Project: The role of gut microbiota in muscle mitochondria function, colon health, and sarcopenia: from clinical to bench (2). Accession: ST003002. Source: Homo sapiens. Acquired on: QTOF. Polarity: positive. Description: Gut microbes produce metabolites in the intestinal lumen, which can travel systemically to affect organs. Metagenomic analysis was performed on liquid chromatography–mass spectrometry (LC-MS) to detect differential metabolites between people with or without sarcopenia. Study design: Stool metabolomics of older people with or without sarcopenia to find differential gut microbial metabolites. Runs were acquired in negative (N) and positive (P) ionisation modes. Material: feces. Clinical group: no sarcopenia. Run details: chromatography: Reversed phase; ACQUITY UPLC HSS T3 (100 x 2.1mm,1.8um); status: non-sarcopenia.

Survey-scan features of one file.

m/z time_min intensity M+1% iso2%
141.090 5.46 3.0e2 - -
255.158 5.47 4.2e2 - -
267.195 5.48 7.5e2 - -
261.102 5.48 3.2e2 - -
334.295 5.49 6.8e2 - -
529.889 5.49 2.6e2 - -
259.122 5.50 3.9e2 - -
334.274 5.51 6.0e2 - -
360.238 5.52 5.0e2 - -
347.183 5.52 4.6e2 - -
349.198 5.54 5.9e2 - -
342.227 5.54 4.6e2 - -
389.279 5.58 7.4e2 - -
377.230 5.58 3.3e2 - -
251.126 5.58 7.3e2 - -
292.264 5.58 7.0e2 - -
241.104 5.59 7.0e2 - -
276.159 5.59 6.6e2 - -
365.193 5.59 6.1e2 - -
127.075 5.59 3.9e2 - -
293.173 5.59 2.2e2 - -
279.157 5.60 6.4e2 - -
187.065 5.60 3.5e2 - -
240.987 5.60 3.0e2 - -
99.980 5.62 2.9e2 - -
307.188 5.63 7.7e2 - -
369.224 5.63 3.4e2 - -
111.000 5.64 5.0e2 - -
93.057 5.64 4.1e2 - -
205.143 5.64 2.7e2 - -
261.102 5.65 3.0e2 - -
427.266 5.66 7.3e2 - -
311.140 5.67 4.1e2 - -
253.141 5.67 3.5e2 - -
95.049 5.67 3.3e2 - -
398.342 5.69 8.0e2 - -
157.974 5.69 3.8e2 - -
309.167 5.69 3.4e2 - -
255.159 5.71 2.7e2 - -
529.889 5.72 3.0e2 - -
378.248 5.73 3.4e2 - -
130.065 5.73 3.3e2 - -
220.094 5.74 3.8e2 - -
237.148 5.74 3.3e2 - -
293.173 5.74 3.0e2 - -
239.164 5.75 5.8e2 - -
209.154 5.76 7.5e2 - -
205.106 5.76 6.3e2 - -
337.236 5.76 3.5e2 - -
207.138 5.76 2.6e2 - -
249.146 5.77 6.9e2 - -
283.190 5.77 5.8e2 - -
365.171 5.77 5.2e2 - -
187.065 5.77 2.8e2 - -
95.086 5.77 5.3e2 - -
99.980 5.78 2.3e2 - -
198.185 5.79 3.9e2 - -
227.164 5.81 8.2e2 - -
382.154 5.84 6.8e2 - -
299.127 5.84 3.7e2 - -
300.217 5.86 5.0e2 - -
305.173 5.87 8.1e2 - -
262.982 5.87 7.3e2 - -
318.227 5.87 6.7e2 - -
225.185 5.87 4.6e2 - -
320.258 5.87 8.6e2 - -
337.106 5.87 3.1e2 - -
295.152 5.88 3.0e2 - -
321.168 5.88 2.7e2 - -
266.178 5.93 2.5e2 - -
214.180 5.95 4.1e2 - -
213.148 5.96 4.7e2 - -
240.987 5.97 3.0e2 - -
283.060 5.98 8.1e2 - -
325.199 5.99 6.2e2 - -
331.165 5.99 3.8e2 - -
311.221 5.99 3.1e2 - -
247.169 6.00 2.9e2 - -
236.162 6.01 3.2e2 - -
416.351 6.01 3.2e2 - -
378.248 6.01 3.0e2 - -
595.347 6.01 2.7e2 - -
207.137 6.01 2.4e2 - -
361.175 6.02 8.8e2 - -
337.107 6.03 4.3e2 - -
157.974 6.03 3.7e2 - -
293.172 6.07 3.9e2 - -
80.948 6.07 2.7e2 - -
336.234 6.07 2.7e2 - -
253.179 6.09 3.5e2 - -
311.221 6.09 2.9e2 - -
281.173 6.10 4.8e2 - -
341.193 6.10 4.0e2 - -
229.141 6.10 3.9e2 - -
265.140 6.10 3.3e2 - -
187.065 6.10 3.0e2 - -
595.347 6.10 2.4e2 - -
489.245 6.11 6.2e2 - -
223.170 6.11 5.2e2 - -
195.137 6.12 2.9e2 - -
351.213 6.12 4.8e2 - -
247.170 6.12 3.2e2 - -
240.987 6.13 2.8e2 - -
107.967 6.16 4.1e2 - -
300.160 6.17 4.5e2 - -
346.258 6.17 2.8e2 - -
99.980 6.20 2.5e2 - -
490.352 6.22 5.0e2 - -
306.085 6.22 4.6e2 - -
287.134 6.22 4.0e2 - -
145.123 6.23 6.4e2 - -
385.114 6.23 4.8e2 - -
331.114 6.26 4.2e2 - -
207.157 6.31 2.4e2 - -
187.065 6.32 2.8e2 - -
94.041 6.35 4.4e2 - -
256.263 6.36 5.6e2 - -
229.140 6.38 3.9e2 - -
281.172 6.41 3.3e2 - -
130.160 6.41 3.4e2 - -
290.269 6.45 6.0e2 - -
181.123 6.45 3.9e2 - -
360.237 6.45 2.4e2 - -
418.212 6.48 3.4e2 - -
209.154 6.48 3.0e2 - -
186.119 6.49 3.1e2 - -
241.180 6.50 5.9e2 - -
367.208 6.51 3.5e2 - -
267.195 6.51 3.6e2 - -
80.948 6.53 3.5e2 - -
99.980 6.53 2.4e2 - -
293.173 6.54 2.9e2 - -
263.162 6.55 5.8e2 - -
325.200 6.56 3.1e2 - -
240.987 6.56 3.0e2 - -
420.228 6.59 3.8e2 - -
266.152 6.62 4.8e2 - -
193.159 6.63 7.4e2 - -
175.148 6.63 5.9e2 - -
95.086 6.64 7.4e2 - -
211.169 6.64 7.0e2 - -
109.101 6.64 6.0e2 - -
81.070 6.64 4.9e2 - -
279.094 6.64 3.4e2 - -
296.229 6.64 2.2e2 - -
283.190 6.66 3.2e2 - -
158.154 6.68 7.4e2 - -
353.229 6.68 5.6e2 - -
249.146 6.71 3.1e2 - -
256.263 6.73 3.7e2 - -
321.169 6.74 3.0e2 - -
80.948 6.75 2.9e2 - -
207.159 6.78 3.1e2 - -
316.285 6.79 3.7e2 - -
267.195 6.81 2.9e2 - -
279.158 6.82 3.1e2 - -
364.270 6.82 2.7e2 - -
80.948 6.84 3.0e2 - -
237.185 6.84 2.6e2 - -
699.282 6.86 5.5e2 - -
97.065 6.86 4.9e2 - -
107.070 6.87 4.5e2 - -
109.065 6.88 5.7e2 - -
222.170 6.88 2.8e2 - -
328.248 6.90 8.9e2 - -
319.190 6.90 6.3e2 - -
359.183 6.90 5.8e2 - -
335.183 6.90 4.9e2 - -
277.178 6.91 5.3e2 - -
295.189 6.91 2.9e2 - -
186.118 6.93 3.3e2 - -
207.159 6.95 2.9e2 - -
130.160 6.96 3.9e2 - -
364.268 6.96 3.7e2 - -
94.041 6.99 4.2e2 - -
353.229 6.99 3.5e2 - -
95.086 6.99 3.1e2 - -
251.201 7.00 2.9e2 - -
237.185 7.00 2.7e2 - -
347.182 7.02 2.9e2 - -
81.070 7.05 3.2e2 - -
80.948 7.07 3.4e2 - -
286.237 7.07 3.4e2 - -
367.208 7.07 3.1e2 - -
358.294 7.08 6.0e2 - -
255.195 7.08 5.3e2 - -
365.192 7.09 2.9e2 - -
369.224 7.10 4.4e2 - -
364.268 7.11 3.6e2 - -
253.216 7.12 6.3e2 - -
261.111 7.13 6.6e2 - -
80.948 7.14 2.5e2 - -
366.311 7.15 4.3e2 - -
263.162 7.15 3.0e2 - -
288.290 7.19 7.9e2 - -
258.279 7.28 8.3e2 - -
305.174 7.29 7.4e2 - -
369.347 7.29 5.8e2 - -
306.181 7.29 3.0e2 - -
80.948 7.33 3.1e2 - -
338.967 7.34 6.7e2 - -
82.998 7.35 3.0e2 - -
107.070 7.35 2.8e2 - -
277.177 7.39 3.9e2 - -
240.987 7.39 4.2e2 - -
250.178 7.41 2.5e2 - -
329.005 7.42 4.6e2 - -
286.238 7.42 4.1e2 - -
364.269 7.45 3.9e2 - -
251.201 7.47 6.7e2 - -
81.070 7.47 3.6e2 - -
297.241 7.48 4.2e2 - -
95.086 7.48 3.0e2 - -
321.240 7.49 5.2e2 - -
637.157 7.50 3.7e2 - -
311.221 7.53 5.3e2 - -
337.235 7.53 4.7e2 - -
282.279 7.54 6.3e2 - -
81.070 7.55 2.6e2 - -
421.316 7.58 7.3e2 - -
768.535 7.58 7.0e2 - -
474.227 7.58 5.9e2 - -
407.302 7.58 4.1e2 - -
434.312 7.58 3.8e2 - -
98.962 7.58 2.5e2 - -
437.192 7.59 5.4e2 - -
380.327 7.61 6.4e2 - -
417.335 7.64 4.3e2 - -
426.260 7.64 4.1e2 - -
337.250 7.64 3.4e2 - -
1082.568 7.64 2.9e2 - -
309.257 7.65 6.2e2 - -
498.243 7.65 5.0e2 - -
311.221 7.67 3.7e2 - -
314.269 7.69 3.1e2 - -
337.236 7.69 4.3e2 - -
130.159 7.69 4.0e2 - -
339.123 7.70 7.5e2 - -
107.086 7.72 7.0e2 - -
716.507 7.72 4.3e2 - -
397.200 7.72 4.1e2 - -
295.118 7.73 6.6e2 - -
846.438 7.73 6.3e2 - -
867.368 7.73 3.7e2 - -
89.060 7.76 2.9e2 - -
353.316 7.79 3.3e2 - -
346.258 7.80 4.7e2 - -
271.063 7.81 6.6e2 - -
311.221 7.81 4.7e2 - -
228.196 7.81 2.7e2 - -
186.118 7.85 2.6e2 - -
309.205 7.86 6.0e2 - -
304.300 7.87 8.8e2 - -
240.987 7.88 3.4e2 - -
80.948 7.88 3.2e2 - -
321.240 7.89 8.9e2 - -
82.998 7.92 2.9e2 - -
453.166 7.95 8.6e2 - -
851.397 7.95 5.6e2 - -
229.141 7.95 3.1e2 - -
367.332 7.96 6.4e2 - -
130.160 7.96 3.4e2 - -
517.350 7.98 2.7e2 - -
462.258 7.99 6.9e2 - -
94.041 7.99 4.5e2 - -
349.199 8.00 3.1e2 - -
332.279 8.02 4.2e2 - -
89.060 8.03 4.1e2 - -
95.086 8.04 2.8e2 - -
81.070 8.05 3.4e2 - -
229.140 8.05 2.9e2 - -
570.916 8.08 2.5e2 - -
107.967 8.09 5.8e2 - -
107.070 8.09 3.1e2 - -
349.198 8.11 6.1e2 - -
277.179 8.12 5.3e2 - -
316.321 8.15 5.1e2 - -
299.258 8.15 2.8e2 - -
159.969 8.15 2.7e2 - -
130.160 8.17 3.5e2 - -
282.250 8.17 3.2e2 - -
402.110 8.18 5.3e2 - -
579.388 8.19 4.8e2 - -
89.060 8.22 3.0e2 - -
337.235 8.24 8.8e2 - -
529.889 8.24 5.3e2 - -
286.311 8.25 4.4e2 - -
375.289 8.28 6.2e2 - -
475.238 8.28 3.7e2 - -
339.268 8.29 5.9e2 - -
929.478 8.30 8.4e2 71 -
516.233 8.30 5.7e2 - -
94.041 8.30 3.7e2 - -
489.213 8.31 3.9e2 - -
490.245 8.31 3.6e2 - -
783.574 8.33 4.0e2 - -
424.343 8.33 3.5e2 - -
429.239 8.34 6.5e2 - -
373.273 8.34 5.3e2 - -
269.211 8.35 2.7e2 - -
897.676 8.37 8.8e2 - -
898.680 8.37 8.4e2 - -
309.205 8.37 3.4e2 - -
311.221 8.38 4.3e2 - -
346.258 8.38 3.5e2 - -
251.201 8.38 3.4e2 - -
293.210 8.39 5.0e2 - -
475.341 8.39 3.1e2 - -
457.331 8.40 2.8e2 - -
515.333 8.41 4.7e2 - -
415.211 8.41 4.5e2 - -
328.248 8.41 3.4e2 - -
149.060 8.42 3.4e2 - -
229.140 8.43 3.9e2 - -
267.159 8.43 3.7e2 - -
107.070 8.43 3.0e2 - -
333.203 8.44 5.6e2 - -
81.070 8.44 2.7e2 - -
517.348 8.46 2.4e2 - -
446.264 8.48 7.1e2 - -
454.291 8.48 4.1e2 - -
400.378 8.48 3.9e2 - -
392.254 8.49 7.6e2 - -
158.997 8.49 2.8e2 - -
142.976 8.50 5.9e2 - -
207.159 8.54 2.9e2 - -
338.967 8.56 4.7e2 - -
69.995 8.56 2.6e2 - -
357.355 8.57 3.3e2 - -
328.248 8.57 2.6e2 - -
262.981 8.60 6.4e2 - -
536.164 8.61 3.0e2 - -
157.975 8.62 7.4e2 - -
321.240 8.63 7.1e2 - -
291.193 8.63 3.6e2 - -
351.213 8.64 4.7e2 - -
475.341 8.67 3.1e2 - -
444.367 8.67 5.7e2 - -
498.257 8.68 3.1e2 - -
501.354 8.69 6.3e2 - -
465.281 8.70 5.8e2 - -
400.342 8.72 5.6e2 - -
332.279 8.72 5.1e2 - -
311.221 8.72 3.2e2 - -
338.967 8.73 2.7e2 - -
472.341 8.75 2.9e2 - -
186.119 8.75 2.4e2 - -
506.405 8.77 8.2e2 - -
600.416 8.77 6.5e2 - -
517.349 8.77 4.4e2 - -
159.969 8.77 3.0e2 - -
316.321 8.77 4.6e2 - -
425.341 8.77 3.7e2 - -
104.107 8.77 3.0e2 - -
291.191 8.80 3.2e2 - -
570.915 8.81 2.9e2 - -
291.194 8.83 3.2e2 - -
371.258 8.84 8.8e2 - -
601.420 8.84 3.5e2 - -
89.060 8.84 2.7e2 - -
445.294 8.88 4.0e2 - -
94.041 8.90 3.9e2 - -
303.232 8.92 6.0e2 - -
343.224 8.92 4.0e2 - -
163.133 8.96 6.7e2 - -
332.279 8.96 3.4e2 - -
480.307 8.98 7.1e2 - -
426.357 8.98 5.7e2 - -
470.327 8.98 2.7e2 - -
349.273 9.01 3.2e2 - -
457.277 9.05 4.9e2 - -
452.321 9.06 6.7e2 - -
409.346 9.06 4.3e2 - -
618.426 9.08 4.8e2 - -
320.227 9.11 2.8e2 - -
186.118 9.12 3.0e2 - -
317.208 9.14 2.8e2 - -
89.060 9.15 3.3e2 - -
373.272 9.16 3.1e2 - -
402.394 9.20 3.1e2 - -
383.279 9.25 5.1e2 - -
570.915 9.25 2.5e2 - -
461.362 9.26 5.1e2 - -
468.308 9.26 3.4e2 - -
130.160 9.26 5.0e2 - -
335.218 9.27 5.4e2 - -
89.060 9.27 3.0e2 - -
165.091 9.28 3.6e2 - -
529.889 9.29 5.8e2 - -
229.140 9.31 3.8e2 - -
464.313 9.31 3.4e2 - -
94.041 9.31 3.5e2 - -
470.384 9.32 4.5e2 - -
570.457 9.32 2.5e2 - -
317.208 9.34 3.6e2 - -
295.226 9.35 8.2e2 - -
532.337 9.35 6.9e2 - -
395.276 9.36 3.3e2 - -
407.185 9.38 5.5e2 - -
351.213 9.39 3.6e2 - -
